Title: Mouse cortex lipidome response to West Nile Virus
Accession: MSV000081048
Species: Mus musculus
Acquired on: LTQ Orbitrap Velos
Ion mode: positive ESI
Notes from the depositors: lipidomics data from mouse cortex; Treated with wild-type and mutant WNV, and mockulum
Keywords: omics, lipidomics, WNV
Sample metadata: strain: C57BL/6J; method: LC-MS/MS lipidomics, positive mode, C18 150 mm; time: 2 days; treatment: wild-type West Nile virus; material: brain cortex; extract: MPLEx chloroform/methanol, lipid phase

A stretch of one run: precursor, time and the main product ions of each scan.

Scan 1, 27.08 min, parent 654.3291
542.2698/11
597.3000/17
598.2768/100
636.3995/3

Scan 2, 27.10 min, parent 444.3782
170.0484/6
179.0527/14
215.2572/5
221.1156/6
243.1926/12
281.2159/7
283.3432/15
287.2251/8
309.2688/7
311.2747/21
325.3152/5
326.2838/7
335.2804/14
341.2716/5
364.1151/5
371.4295/11
377.0668/7
381.2455/41
384.7892/17
386.3148/6
399.2413/18
399.9812/6
408.4258/23
412.3862/9
416.3666/5
426.4059/100
427.3753/19
429.0161/14

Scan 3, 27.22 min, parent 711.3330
193.0603/24
319.2003/22
344.3191/36
359.2972/20
374.3864/30
425.3937/16
426.3364/30
451.3960/21
486.4822/29
523.2900/24
530.6420/15
590.7552/44
604.0179/45
606.7284/45
613.3630/100
621.5002/15
637.3771/39
647.5624/32
652.3966/23
654.6464/19
656.1986/38
656.9827/47
665.3108/31
666.8391/32
678.5333/28
692.5663/18
693.6885/93
694.6896/88

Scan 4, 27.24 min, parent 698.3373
329.0966/6
330.0992/5
409.0635/4
541.1564/15
542.1592/36
597.2183/21
598.2221/100
653.2769/4
654.2844/76

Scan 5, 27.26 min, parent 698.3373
257.2899/6
392.9856/5
418.1265/3
448.2487/8
475.4398/5
597.2924/3
598.3384/4
600.5785/14
601.6853/13
602.3598/4
614.5264/4
637.7162/5
638.6255/5
639.5446/5
640.6457/7
654.2102/100
656.4315/4
671.5657/4
680.6057/5
681.5511/10

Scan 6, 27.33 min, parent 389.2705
170.0517/10
186.1689/5
206.0162/27
250.3055/3
306.1736/50
372.2405/100

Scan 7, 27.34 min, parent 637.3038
147.1165/19
239.0461/11
295.1087/4
337.0229/62
353.1867/4
393.0852/78
449.1478/16
469.1163/23
525.1789/80
581.2406/100
637.3029/72

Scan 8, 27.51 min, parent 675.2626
407.1629/100
408.1559/14

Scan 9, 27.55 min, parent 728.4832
183.9900/100
225.1621/4
444.2594/3
587.5457/3
605.5242/12
629.6742/4
685.4847/15
710.0663/6
710.7996/3

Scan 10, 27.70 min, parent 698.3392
283.1686/8
313.3026/5
357.0280/6
372.4021/6
429.2567/6
441.3650/10
452.5272/12
460.1485/9
490.5394/5
508.4803/20
513.4894/10
557.4965/17
577.6931/37
578.8806/10
599.5146/100
600.5769/42
604.4363/10
612.6014/6
613.4728/6
639.4054/8
640.5776/7
642.3655/51
653.4830/39
654.4666/46
676.8789/5
679.5203/25
680.3217/19
681.4523/7

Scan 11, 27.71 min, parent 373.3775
93.9628/9
106.8503/9
111.0436/12
128.9525/11
135.0395/19
176.9072/7
182.9466/7
187.0959/36
246.1382/7
279.2405/9
330.8015/7
336.7157/8
357.1365/100

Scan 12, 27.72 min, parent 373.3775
109.0850/6
132.9846/6
187.0979/41
208.9789/11
211.1163/6
227.1844/8
241.2321/8
243.8634/6
245.2866/8
255.3222/7
261.1056/6
263.2508/24
267.1331/6
273.1987/11
279.2494/7
285.1925/10
291.0237/16
297.2690/11
299.2810/9
300.8418/12
315.1249/13
328.2210/33
329.3549/14
331.1308/6
341.2968/9
355.2453/100
356.7827/40
357.4222/17

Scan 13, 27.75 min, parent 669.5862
369.2877/10
377.2093/5
520.4724/3
557.2595/5
608.5894/4
611.1166/5
612.3524/7
613.2788/100
614.3353/5
626.2569/13
651.8240/7

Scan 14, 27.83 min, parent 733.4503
123.9386/6
176.8504/6
184.0728/100
185.0776/13
185.0917/7
191.1425/19
260.9290/7
317.7368/6
356.8661/6
378.8351/8
440.6592/7
471.2245/6
628.6504/8
656.1517/7

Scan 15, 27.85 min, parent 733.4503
184.1160/82
341.1912/15
370.3456/23
394.8683/31
435.3234/21
455.4798/46
463.7496/23
496.3429/15
519.3171/26
548.5663/37
577.4270/21
592.5022/29
600.5385/26
610.1122/15
614.2440/24
620.3563/16
634.6418/19
635.9474/26
646.5989/41
666.5934/23
670.4634/38
673.5616/52
686.6893/16
701.4055/18
706.2070/34
714.6028/90
715.6943/100
716.5537/21

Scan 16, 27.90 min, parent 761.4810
135.0799/12
149.0955/4
151.0750/33
184.0729/91
185.0764/10
191.1426/100
207.1375/26
452.2169/3

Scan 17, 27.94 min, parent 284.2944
199.1569/3
227.2620/4
247.2661/4
248.2367/52
249.2227/19
265.2681/4
266.2369/100
267.2206/38

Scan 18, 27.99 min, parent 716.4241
102.0723/5
106.8913/6
106.9041/6
115.0754/12
117.0905/23
135.0799/27
149.0954/12
151.0749/50
154.9487/6
165.0894/8
175.1319/10
179.1436/10
184.0731/49
191.1426/100
207.1374/39
211.1418/6
323.7967/6
341.3043/21
350.8650/6
375.2133/9
426.2545/8
428.6916/6
438.2096/8
442.8340/7
533.2911/5
575.3992/13

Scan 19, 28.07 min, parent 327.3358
95.0854/18
98.9840/100
112.9662/7
137.0229/17
138.1042/9
156.1704/7
174.9912/14
215.0695/41
222.0391/7
222.7797/8
233.0364/18
238.0832/8
247.2373/9
253.9629/7
308.9278/7
327.3342/13

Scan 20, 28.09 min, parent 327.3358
174.9565/12
213.1036/5
215.1324/4
229.1600/3
245.0367/4
250.8896/100
253.2090/5
255.1877/4
265.2236/3
267.2040/4
268.2808/5
271.1062/5
281.2267/21
283.2451/5
295.3493/10
309.2845/31
310.3555/3
327.3372/37

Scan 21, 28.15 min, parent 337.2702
111.0332/1
128.9988/1
177.1294/1
179.1805/5
183.1418/3
207.2050/2
221.1412/2
225.2056/3
235.2789/1
239.2595/2
246.2902/3
249.2670/3
254.8373/2
263.3004/1
264.2036/2
265.2599/2
277.3016/3
278.1967/1
279.1137/3
280.3372/4
281.2582/26
283.3238/1
295.1274/2
301.2614/3
307.2524/15
319.3040/20
320.3234/6
337.2729/100

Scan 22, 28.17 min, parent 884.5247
341.2938/3
421.3260/3
508.4126/4
600.3236/3
663.6521/4
681.6768/8
698.5358/3
699.5121/44
717.4945/3
743.4987/3
761.5305/4
779.5836/3
796.6649/3
797.5140/62
825.5132/8
826.5947/4
841.1693/3
841.8531/3
848.6354/29
865.4526/5
866.5857/93
867.4357/9
884.5264/100

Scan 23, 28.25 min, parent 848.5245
341.3016/20
533.4187/29
559.4904/7
563.4161/12
571.4871/40
577.4999/9
656.3525/8
663.6091/32
668.5018/22
674.5082/9
682.3662/13
686.4270/9
689.6365/13
694.5737/30
704.6055/33
707.6267/71
712.5088/10
718.5923/15
748.5582/8
750.6332/8
761.5579/10
787.6290/7
804.5612/9
805.7150/9
812.5292/7
816.6902/9
830.6061/100
831.9167/11

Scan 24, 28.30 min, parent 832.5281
184.0395/9
341.3967/7
358.2235/4
482.4344/3
647.6245/7
652.6091/4
655.6353/8
658.5745/4
673.5709/13
691.5237/50
709.6644/4
732.5144/3
734.7094/6
745.5969/16
747.4907/3
773.7993/7
778.5295/4
789.6685/12
796.6124/17
814.6075/100

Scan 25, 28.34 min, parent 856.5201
184.0128/6
341.2718/6
522.4913/4
588.4586/3
671.6649/3
697.5743/6
715.6029/17
716.5608/3
733.4949/4
769.6729/23
797.4733/15
812.5350/5
813.5607/18
820.6138/16
838.6180/100
839.6433/5

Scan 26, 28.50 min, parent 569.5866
131.0600/4
166.8396/6
284.2945/50
285.2975/100
286.3006/54

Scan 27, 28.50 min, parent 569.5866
284.2647/51
285.2537/100
286.2716/54

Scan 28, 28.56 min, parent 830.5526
184.0572/13
362.2692/4
496.3300/11
771.5604/5
794.5927/10
812.6200/100
830.5647/45

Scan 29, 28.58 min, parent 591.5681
227.0930/4
277.2575/5
294.2230/4
306.2850/4
307.2827/12
308.2541/6
309.2210/3
364.1920/3
403.3568/5
435.4686/3
436.4413/3
450.3089/14
451.2480/4
472.4185/4
503.4248/3
506.0447/18
506.9474/6
530.7221/3
531.6302/9
533.2704/8
538.6364/5
547.9902/8
555.5120/6
556.5817/9
559.4899/4
573.4615/100
574.4788/35
582.5332/8

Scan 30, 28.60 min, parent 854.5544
184.0470/14
496.3862/4
636.4075/7
713.6342/7
731.6917/4
767.6271/3
793.3773/3
795.5480/14
810.6870/3
811.5754/7
818.7351/7
836.5770/100

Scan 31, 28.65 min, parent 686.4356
341.3448/3
418.2878/5
420.2198/3
437.4236/4
465.1757/5
468.3719/6
541.4961/6
545.5006/100
546.5667/26
559.9321/4
565.6888/3
569.8501/3
588.5549/5
623.5715/11
624.3971/7
625.2842/3
626.4852/10
631.3834/21
655.5823/4
668.5110/21
669.4860/6
670.3965/5

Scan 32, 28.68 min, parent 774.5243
184.0572/12
292.1735/13
295.7407/6
313.2676/18
377.3549/7
382.2791/9
383.2106/9
416.1928/12
434.1927/6
462.2893/8
520.4702/17
536.2013/6
574.5483/6
633.3835/13
634.3633/6
651.6295/11
676.5975/54
689.8677/18
694.8585/20
715.6029/41
716.8839/7
718.4751/9
731.3423/26
738.4613/10
744.3153/6
751.6692/6
756.6005/100
757.4119/15

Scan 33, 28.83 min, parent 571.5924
272.1956/8
283.2924/7
309.3403/9
310.7582/7
313.1666/10
341.3209/55
352.3444/12
386.7850/8
393.1762/12
430.4608/9
443.1783/12
448.3768/14
457.4364/7
459.4059/10
474.2781/13
486.2604/30
487.1998/26
489.1410/10
497.3817/18
511.2508/13
513.0922/17
527.8121/25
539.5551/7
544.7498/9
553.5566/100
554.5395/11
555.5472/15
556.4293/7

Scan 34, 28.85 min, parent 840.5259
207.9567/6
255.2217/5
405.3038/4
461.2150/5
482.3559/6
500.4453/10
572.5167/5
576.2346/4
587.6472/5
632.6267/4
655.6569/12
669.6785/4
694.5070/4
699.6047/15
714.5447/6
717.5149/11
720.7069/7
724.8135/4
742.5319/8
780.4019/17
781.5490/52
782.6609/4
784.0511/8
796.4863/12
797.5710/14
804.7264/9
822.4832/100
823.5762/14

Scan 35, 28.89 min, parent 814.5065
184.0562/6
223.1450/5
524.5228/3
592.2129/4
629.5728/15
647.5247/12
673.6351/6
727.4794/100
755.4823/42
771.6541/4
796.5764/24
797.4269/4

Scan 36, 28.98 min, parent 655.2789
145.0846/25
297.1840/28
331.1999/17
341.2711/66
371.0856/20
372.3527/21
373.4033/31
398.2627/22
423.1793/20
442.8623/43
445.3383/22
473.2756/21
500.5493/25
509.8882/17
513.4646/28
531.2521/26
543.2408/35
555.3640/21
566.4399/32
571.2484/18
595.4288/28
598.3523/28
599.2036/100
610.1898/48
611.2697/33
618.6225/23
620.3759/27
636.6117/44

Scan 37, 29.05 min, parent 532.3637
105.1417/4
110.0597/5
120.9653/5
191.1408/7
213.1244/14
216.9632/3
309.3795/4
369.3339/13
375.1708/66
391.0892/3
431.2330/50
450.1298/3
471.2850/10
487.2962/15
489.2940/100
496.3712/4

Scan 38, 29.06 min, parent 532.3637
264.0679/4
402.3486/3
431.2395/20
451.2167/4
469.4808/8
471.3347/41
474.1992/4
487.2749/100
489.3978/35
514.2607/23
515.4193/7
524.0266/4

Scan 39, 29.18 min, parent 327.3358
98.9841/100
106.8491/7
133.0848/10
172.8260/5
174.9916/42
197.8236/6
204.8948/7
212.1986/7
212.8375/7
215.2711/6
233.0311/5
295.0829/6
321.3193/7
327.3376/15

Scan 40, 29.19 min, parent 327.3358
174.9792/8
209.0522/5
215.1186/4
221.0555/5
251.0484/100
253.0867/5
263.1414/6
267.0084/5
281.2944/16
282.2298/5
283.0359/6
309.1410/30
310.2024/14

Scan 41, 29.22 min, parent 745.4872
184.1010/4
191.0832/48
340.2412/4
347.2498/4
405.2469/3
410.1828/26
451.9572/4
461.2787/5
465.3227/5
478.4562/4
504.0050/6
532.1998/32
554.2679/41
555.2963/65
557.2656/4
560.3989/4
588.2751/31
603.4567/5
604.6265/7
644.3734/87
646.4993/8
647.6667/13
683.4384/4
684.5598/4
700.4841/100
715.8787/5
726.5436/9
727.3997/5

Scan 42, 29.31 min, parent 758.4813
127.9231/7
133.0852/19
149.0439/18
158.8697/5
167.0551/6
182.9692/6
184.0728/100
221.0841/16
225.0425/12
227.2001/80
255.2312/76
281.0500/22
299.0605/27
341.0125/8
341.3040/10
349.8646/6
355.0694/15
359.0275/22
415.0354/12
429.0910/8
560.6067/6
617.4627/9
642.9723/5
758.4811/16

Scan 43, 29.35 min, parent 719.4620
191.1282/5
379.2538/7
381.1967/3
403.2748/3
410.2969/4
412.2072/4
418.2684/5
421.4189/4
455.5439/3
487.5409/4
510.4478/5
514.0568/4
524.2801/3
526.3708/3
533.1927/5
534.5090/3
603.5996/4
621.5643/14
622.9664/5
645.3674/10
646.5067/15
659.5453/3
662.7004/6
663.3458/12
687.3007/5
690.9586/3
701.6731/33
702.5421/100

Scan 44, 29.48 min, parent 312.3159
275.1942/5
276.2161/4
277.2373/50
294.2366/9
295.2379/100

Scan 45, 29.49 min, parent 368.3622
106.1269/4
132.1300/3
172.0336/7
175.1222/4
181.1668/4
186.0084/5
199.9140/4
207.2093/5
212.2558/6
267.3347/4
270.2004/10
278.2060/6
286.1814/4
293.2436/6
294.2350/7
296.3659/4
308.1830/8
309.2201/12
310.2022/8
322.3990/6
323.2505/25
327.2207/10
332.2334/4
333.2440/14
336.3472/20
340.3885/13
350.2535/100
351.2141/36

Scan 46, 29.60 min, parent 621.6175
184.0694/7
195.0845/5
255.1700/4
273.0116/4
292.3529/5
311.3724/100
312.3010/44
361.1844/3
378.3594/5
385.3106/4
403.4435/3
467.2575/4
480.4800/7
495.2572/4
510.3059/6
521.7228/3
525.4465/3
536.2535/10
545.3739/4
556.0253/3
565.2963/6
577.3646/5
587.6191/4
589.7903/4
603.5472/28
604.4040/9
612.5400/8
613.2827/8

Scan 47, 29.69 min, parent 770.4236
205.9471/4
223.0194/11
341.3681/4
548.3237/18
629.4429/17
647.4318/10
727.3898/100
728.1541/4
753.4535/8

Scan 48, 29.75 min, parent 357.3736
115.0506/11
133.0497/8
171.1186/15
189.2010/4
209.1104/6
211.1695/3
225.1104/4
227.2150/9
245.1562/33
255.2133/100
257.2160/5
259.0487/4
268.8990/5
272.0703/4
274.9835/4
285.2637/6
297.1685/4
301.3603/4
311.2902/5
312.2256/13
321.1799/6
327.1115/5
339.3078/35
340.2013/7

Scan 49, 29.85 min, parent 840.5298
310.3625/4
341.3538/6
655.6212/6
663.5686/8
681.6406/7
699.6267/13
779.6580/5
804.5750/14
822.5776/100
840.5404/16

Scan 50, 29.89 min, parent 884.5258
421.4347/6
508.4742/7
552.3845/4
600.2823/20
601.3122/4
624.5963/4
663.6207/4
681.6824/16
699.6641/40
706.4827/3
717.6656/3
739.6237/3
742.6759/4
743.6741/7
779.6967/4
797.5490/54
825.5807/9
826.9542/3
840.4869/4
841.6228/10
848.7531/17
866.5100/100
867.5798/14

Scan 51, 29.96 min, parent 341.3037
81.0829/13
85.0817/7
95.0677/26
97.0662/22
109.1372/22
111.0956/15
123.0475/19
125.0135/5
137.0600/15
151.0497/6
165.1042/6
193.2214/4
215.1091/3
249.2923/20
267.2176/57
285.2305/100
